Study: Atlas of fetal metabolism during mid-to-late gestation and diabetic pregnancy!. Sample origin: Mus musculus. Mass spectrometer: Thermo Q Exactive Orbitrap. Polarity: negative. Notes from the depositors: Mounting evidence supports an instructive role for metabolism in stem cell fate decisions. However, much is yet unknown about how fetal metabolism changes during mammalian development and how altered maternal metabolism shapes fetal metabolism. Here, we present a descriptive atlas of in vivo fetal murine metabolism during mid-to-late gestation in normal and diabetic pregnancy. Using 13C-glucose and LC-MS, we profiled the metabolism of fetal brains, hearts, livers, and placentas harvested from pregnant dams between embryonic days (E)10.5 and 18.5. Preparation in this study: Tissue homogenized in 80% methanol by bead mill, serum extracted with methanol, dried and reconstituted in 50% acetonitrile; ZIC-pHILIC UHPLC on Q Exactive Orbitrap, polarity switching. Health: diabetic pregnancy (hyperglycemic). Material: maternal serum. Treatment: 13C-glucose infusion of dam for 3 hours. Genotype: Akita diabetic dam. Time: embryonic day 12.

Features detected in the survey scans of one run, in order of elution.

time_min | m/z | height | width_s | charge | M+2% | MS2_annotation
7.59 | 131.0445 | 6.5e6 | 18 | 1 | - |
7.59 | 311.1082 | 2.0e6 | 18 | 1 | - |
7.59 | 317.1280 | 8.1e5 | 15 | - | - |
7.59 | 128.0336 | 8.0e5 | 24 | 1 | - |
7.59 | 145.0798 | 6.6e5 | 15 | - | - |
7.59 | 553.1857 | 6.4e5 | 26 | 1 | - |
7.64 | 266.0870 | 1.8e6 | 15 | 1 | - |
7.64 | 165.0176 | 7.8e5 | 29 | - | - |
7.64 | 272.1072 | 7.3e5 | 15 | - | - |
7.69 | 215.0659 | 3.0e7 | 12 | 1 | - |
7.69 | 286.0591 | 2.1e7 | 15 | 1 | 13 |
7.69 | 132.0285 | 1.3e7 | 12 | 1 | - |
7.69 | 292.0791 | 8.3e6 | 12 | - | - |
7.69 | 245.0112 | 4.7e6 | 18 | 1 | 5 |
7.69 | 275.0220 | 2.7e6 | 18 | 1 | 4 |
7.69 | 263.0080 | 2.5e6 | 12 | - | - |
7.69 | 289.0691 | 2.4e6 | 15 | 1 | - |
7.69 | 395.1287 | 2.2e6 | 12 | - | - |
7.69 | 191.0182 | 1.5e6 | 23 | 1 | - |
7.69 | 166.0162 | 1.3e6 | 15 | - | - |
7.69 | 383.0980 | 1.1e6 | 12 | 1 | 20 |
7.69 | 324.0919 | 6.6e5 | 12 | - | - |
7.74 | 188.0549 | 8.2e5 | 17 | 1 | - |
7.78 | 509.0910 | 2.7e6 | 15 | 1 | 18 |
7.78 | 515.1113 | 1.1e6 | 15 | - | - |
7.83 | 291.0315 | 9.2e5 | 27 | 1 | - |
7.83 | 163.9888 | 8.1e5 | 24 | - | - |
7.88 | 164.0648 | 7.4e5 | 28 | 2 | - |
7.88 | 157.5215 | 7.1e5 | 18 | - | - |
7.93 | 329.0289 | 2.4e8 | 18 | 1 | 2 |
7.93 | 291.0822 | 1.7e8 | 24 | 1 | 2 |
7.93 | 164.0099 | 1.6e8 | 18 | 2 | - |
7.93 | 313.0516 | 1.4e8 | 24 | 1 | 13 |
7.93 | 156.0212 | 6.8e7 | 18 | 2 | - |
7.93 | 643.0874 | 1.7e7 | 18 | 1 | 18 |
7.93 | 659.0648 | 9.2e6 | 15 | 1 | 5 |
7.93 | 157.0199 | 8.8e6 | 18 | 1 | - |
7.93 | 721.0653 | 7.7e6 | 15 | 1 | 7 |
7.93 | 333.0216 | 4.6e6 | 21 | 1 | - |
7.93 | 627.1099 | 4.6e6 | 18 | 1 | 35 |
7.93 | 486.0580 | 4.3e6 | 15 | 2 | - |
7.93 | 166.0063 | 3.6e6 | 18 | - | - |
7.93 | 494.0467 | 3.0e6 | 15 | 2 | - |
7.93 | 705.0877 | 2.0e6 | 15 | 1 | 21 |
7.93 | 651.0762 | 1.8e6 | 15 | 2 | - |
7.93 | 478.0692 | 1.4e6 | 18 | 2 | - |
7.93 | 973.1239 | 1.4e6 | 15 | 1 | 27 |
7.93 | 164.5087 | 1.0e6 | 18 | - | - |
7.93 | 643.5885 | 8.5e5 | 18 | 1 | - |
7.93 | 71.4553 | 8.2e5 | 18 | - | - |
7.93 | 989.1016 | 8.1e5 | 12 | 1 | - |
7.93 | 165.0079 | 7.8e5 | 18 | 2 | - |
7.93 | 957.1464 | 6.9e5 | 18 | 1 | 47 |
7.98 | 164.0667 | 9.9e5 | 16 | 2 | - |
7.98 | 291.0954 | 9.2e5 | 24 | - | - |
7.98 | 104.0336 | 8.5e5 | 21 | - | - |
7.98 | 328.8747 | 8.3e5 | 18 | - | - |
7.98 | 163.9556 | 7.6e5 | 21 | 2 | - |
7.98 | 434.0709 | 6.6e5 | 18 | 1 | - |
8.03 | 497.0420 | 5.1e6 | 19 | 1 | 2 |
8.03 | 495.0394 | 2.4e6 | 19 | - | - |
8.03 | 496.0416 | 2.2e6 | 19 | - | - |
8.03 | 248.0173 | 1.8e6 | 19 | - | - |
8.03 | 247.0161 | 9.2e5 | 16 | - | - |
8.03 | 247.5170 | 7.7e5 | 19 | 1 | - |
8.03 | 328.9697 | 7.7e5 | 16 | - | - |
8.14 | 174.0868 | 3.0e6 | 16 | 1 | 4 |
8.14 | 255.0461 | 1.8e6 | 22 | 1 | 15 |
8.20 | 343.9932 | 7.5e6 | 19 | 1 | 2 |
8.20 | 174.0392 | 2.5e6 | 16 | 1 | - |
8.20 | 131.0809 | 9.9e5 | 16 | 1 | - |
8.25 | 315.0401 | 8.9e6 | 22 | 1 | 2 |
8.25 | 159.0282 | 6.7e5 | 19 | 1 | - |
8.30 | 352.9952 | 3.2e6 | 19 | 1 | 55 |
8.30 | 356.9907 | 1.1e6 | 22 | 1 | 3 |
8.30 | 175.9932 | 7.5e5 | 22 | 2 | - |
8.35 | 171.0048 | 1.4e6 | 16 | 1 | 30 |
8.35 | 224.0220 | 6.8e5 | 19 | 1 | 5 |
8.46 | 347.9992 | 3.9e6 | 19 | - | - |
8.46 | 347.0015 | 3.3e6 | 19 | - | - |
8.46 | 348.9959 | 1.1e6 | 19 | 1 | 14 |
8.46 | 173.4952 | 9.1e5 | 16 | 2 | - |
8.46 | 172.9964 | 8.0e5 | 19 | 1 | 5 |
8.51 | 191.0182 | 7.1e6 | 29 | 1 | 2 |
8.51 | 129.0176 | 3.2e6 | 29 | 1 | 2 |
8.51 | 209.0289 | 2.9e6 | 29 | 1 | 1 |
8.51 | 401.0553 | 9.2e5 | 22 | 1 | 7 |
8.56 | 147.0283 | 5.7e6 | 32 | 1 | 3 |
8.56 | 239.0153 | 2.6e6 | 20 | 1 | 8 |
8.67 | 117.0177 | 1.4e6 | 16 | 1 | 4 |
8.78 | 160.0235 | 1.4e6 | 13 | 1 | - |
8.83 | 101.0228 | 1.4e6 | 16 | 1 | 5 |
8.83 | 140.0101 | 7.3e5 | 16 | - | - |
8.89 | 145.0126 | 6.1e6 | 16 | 1 | 6 |
8.99 | 96.9679 | 2.9e7 | 9 | 1 | 1 |
8.99 | 292.9222 | 1.5e6 | 16 | - | - |
8.99 | 103.0020 | 7.0e5 | 16 | 1 | - |
9.04 | 389.0585 | 1.1e7 | 19 | 1 | 3 |
9.04 | 194.9449 | 7.5e6 | 13 | - | - |
9.04 | 78.9574 | 3.0e6 | 13 | - | - |
9.04 | 190.0341 | 3.0e6 | 16 | 1 | - |
9.04 | 176.9343 | 2.3e6 | 13 | - | - |
9.10 | 136.0225 | 1.4e6 | 10 | 1 | - |
9.10 | 179.0545 | 1.4e6 | 19 | 1 | - |
9.10 | 524.9813 | 1.4e6 | 16 | 1 | - |
9.15 | 427.0050 | 9.1e6 | 22 | 1 | 2 |
9.15 | 115.0020 | 2.7e6 | 10 | 1 | - |
9.21 | 133.0125 | 4.3e7 | 16 | 1 | 8 |
9.21 | 411.0277 | 3.6e6 | 37 | 1 | 16 |
9.21 | 757.0416 | 7.5e5 | 19 | 1 | - |
9.26 | 329.1855 | 1.1e6 | 32 | - | - |
9.26 | 741.0641 | 6.7e5 | 29 | 1 | - |
9.31 | 329.0289 | 1.9e8 | 28 | 1 | 2 |
9.31 | 659.0647 | 4.8e6 | 19 | 1 | 6 |
9.31 | 721.0652 | 4.3e6 | 19 | 1 | 8 |
9.31 | 333.0215 | 3.5e6 | 28 | 1 | - |
9.31 | 494.0467 | 1.5e6 | 16 | 2 | - |
9.31 | 164.0027 | 7.2e5 | 34 | - | - |
9.31 | 164.5086 | 6.7e5 | 25 | - | - |
9.36 | 164.0099 | 1.1e8 | 28 | 2 | - |
9.36 | 486.0580 | 2.9e6 | 22 | 2 | - |
9.36 | 166.0063 | 2.5e6 | 28 | 2 | - |
9.36 | 329.0452 | 1.2e6 | 22 | - | - |
9.36 | 156.0400 | 8.8e5 | 24 | - | - |
9.36 | 328.8673 | 8.7e5 | 22 | - | - |
9.36 | 651.0759 | 8.6e5 | 19 | 2 | - |
9.41 | 135.0282 | 2.0e6 | 27 | - | - |
9.41 | 705.0879 | 2.0e6 | 21 | 1 | 24 |
9.41 | 155.9685 | 1.2e6 | 18 | 2 | - |
9.41 | 973.1242 | 1.0e6 | 22 | 1 | 21 |
9.41 | 643.5888 | 9.7e5 | 19 | 1 | 13 |
9.41 | 207.0131 | 9.1e5 | 21 | - | - |
9.41 | 164.0342 | 9.0e5 | 28 | - | - |
9.41 | 156.0136 | 8.7e5 | 21 | - | - |
9.41 | 71.4553 | 8.6e5 | 21 | - | - |
9.47 | 643.0874 | 1.8e7 | 21 | 1 | 18 |
9.47 | 478.0691 | 3.8e6 | 18 | 2 | - |
9.47 | 635.0985 | 3.0e6 | 15 | 2 | - |
9.47 | 155.9996 | 2.1e6 | 12 | 2 | - |
9.47 | 312.9012 | 1.6e6 | 21 | 1 | 14 |
9.47 | 313.0663 | 1.6e6 | 30 | - | - |
9.47 | 313.1052 | 7.3e5 | 24 | - | - |
9.47 | 312.9781 | 7.0e5 | 18 | - | - |
9.47 | 321.0402 | 6.6e5 | 18 | - | - |
9.52 | 313.0515 | 3.8e8 | 24 | 1 | 12 |
9.52 | 156.0211 | 2.0e8 | 21 | 2 | - |
9.52 | 627.1098 | 3.6e7 | 18 | 1 | 33 |
9.52 | 157.0200 | 2.8e7 | 21 | 2 | - |
9.52 | 627.6109 | 2.3e6 | 12 | 1 | - |
9.52 | 941.1690 | 2.2e6 | 15 | 1 | 68 |
9.52 | 957.1463 | 1.8e6 | 18 | 1 | 52 |
9.52 | 470.0802 | 1.2e6 | 12 | 2 | - |
9.52 | 471.0799 | 1.0e6 | 12 | 2 | - |
9.52 | 78.2629 | 9.3e5 | 24 | - | - |
9.52 | 164.0670 | 6.4e5 | 25 | - | - |
9.57 | 353.0089 | 2.2e6 | 27 | 1 | - |
9.57 | 187.9815 | 1.8e6 | 15 | - | - |
9.57 | 376.9718 | 1.5e6 | 21 | - | - |
9.57 | 156.0722 | 1.4e6 | 33 | 2 | - |
9.57 | 291.0507 | 1.2e6 | 21 | - | - |
9.57 | 176.0001 | 9.3e5 | 24 | - | - |
9.57 | 291.1289 | 8.4e5 | 12 | - | - |
9.57 | 313.0164 | 7.8e5 | 21 | - | - |
9.57 | 291.1527 | 7.3e5 | 31 | - | - |
9.61 | 605.1405 | 3.9e7 | 18 | 1 | 16 |
9.61 | 621.1179 | 8.3e6 | 18 | 1 | 6 |
9.61 | 919.1996 | 5.3e6 | 15 | 1 | 44 |
9.61 | 291.1387 | 4.3e6 | 9 | 1 | - |
9.61 | 291.0309 | 3.5e6 | 18 | 1 | - |
9.61 | 291.2177 | 2.4e6 | 18 | 1 | - |
9.61 | 156.0012 | 1.8e6 | 18 | 2 | - |
9.61 | 935.1772 | 1.7e6 | 12 | 1 | 28 |
9.61 | 156.0431 | 1.5e6 | 21 | 2 | - |
9.61 | 313.2027 | 9.8e5 | 12 | - | - |
9.61 | 291.1089 | 9.4e5 | 24 | - | - |
9.61 | 291.1227 | 8.5e5 | 9 | - | - |
9.61 | 742.0218 | 7.9e5 | 18 | - | - |
9.61 | 291.0123 | 7.5e5 | 24 | - | - |
9.67 | 291.0821 | 6.5e8 | 21 | 1 | 2 |
9.67 | 145.0364 | 8.1e7 | 21 | 1 | - |
9.67 | 123.0415 | 1.9e7 | 15 | 1 | - |
9.67 | 145.5380 | 8.6e6 | 21 | 1 | - |
9.67 | 897.2303 | 4.2e6 | 15 | 1 | 34 |
9.67 | 143.0809 | 2.9e6 | 21 | 1 | 24 |
9.67 | 187.0708 | 2.1e6 | 21 | 1 | - |
9.67 | 203.0658 | 1.8e6 | 18 | - | - |
9.67 | 72.7705 | 1.6e6 | 21 | - | - |
9.67 | 222.4828 | 1.6e6 | 27 | 1 | - |
9.67 | 913.2080 | 1.0e6 | 15 | 1 | - |
9.67 | 114.0543 | 8.5e5 | 21 | - | - |
9.67 | 247.0922 | 8.4e5 | 27 | - | - |
9.67 | 272.0644 | 8.1e5 | 21 | - | - |
9.67 | 273.0722 | 6.9e5 | 24 | - | - |
9.71 | 583.1712 | 1.4e7 | 18 | 1 | 5 | C20H31N4O16-
9.71 | 291.2135 | 3.9e6 | 27 | 1 | - |
9.71 | 290.9553 | 2.0e6 | 15 | 1 | - |
9.71 | 291.1040 | 1.7e6 | 21 | - | - |
9.71 | 291.1180 | 1.3e6 | 24 | - | - |
9.71 | 720.0526 | 1.2e6 | 18 | - | - |
9.71 | 312.9866 | 7.9e5 | 21 | - | - |
